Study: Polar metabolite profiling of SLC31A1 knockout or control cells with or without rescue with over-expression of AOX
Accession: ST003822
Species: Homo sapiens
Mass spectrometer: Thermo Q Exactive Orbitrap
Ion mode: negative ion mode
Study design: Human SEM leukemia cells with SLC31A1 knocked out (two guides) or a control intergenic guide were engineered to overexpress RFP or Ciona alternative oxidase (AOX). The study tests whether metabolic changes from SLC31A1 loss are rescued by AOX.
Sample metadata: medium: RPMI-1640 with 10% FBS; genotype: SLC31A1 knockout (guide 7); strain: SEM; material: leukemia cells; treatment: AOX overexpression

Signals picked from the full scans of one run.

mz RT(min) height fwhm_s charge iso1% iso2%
130.931 2.77 1.6e5 22 - - -
185.112 2.77 1.2e5 25 - - -
116.014 2.77 1.0e5 19 - - -
196.026 2.77 7.9e4 10 - - -
96.009 2.77 7.5e4 18 - - -
290.979 2.79 4.8e5 27 - - -
96.978 2.79 1.5e5 22 - - -
135.052 2.79 1.5e5 12 - - -
130.017 2.79 1.2e5 15 - - -
219.041 2.79 1.2e5 15 - - -
95.025 2.79 1.1e5 25 - - -
111.020 2.79 1.1e5 13 - - -
297.153 2.79 1.0e5 18 - - -
181.008 2.79 7.7e4 7 - - -
383.966 2.82 2.0e5 22 - - -
142.999 2.82 9.7e4 15 - - -
147.987 2.82 7.5e4 6 - - -
131.035 2.84 1.2e5 10 - - -
424.992 2.87 1.0e6 25 - - -
209.057 2.87 9.4e5 30 - - -
378.988 2.87 4.1e5 24 - - -
148.988 2.87 3.1e5 9 - - -
320.973 2.87 2.8e5 17 - - -
454.969 2.87 2.6e5 22 - - -
332.006 2.87 2.6e5 22 - - -
265.029 2.87 2.1e5 24 - - -
198.041 2.87 1.5e5 16 - - -
153.992 2.87 1.4e5 6 - - -
847.008 2.87 1.3e5 7 - - -
847.597 2.87 1.2e5 10 - - -
154.967 2.87 1.1e5 6 - - -
649.989 2.87 1.1e5 19 1 53 -
186.114 2.87 9.9e4 6 - - -
224.003 2.87 9.8e4 6 - - -
722.517 2.87 9.0e4 6 - - -
179.007 2.87 9.0e4 9 - - -
792.546 2.87 8.4e4 10 - - -
108.004 2.87 7.8e4 12 - - -
233.155 2.87 7.6e4 4 - - -
257.031 2.88 4.3e5 15 1 11 -
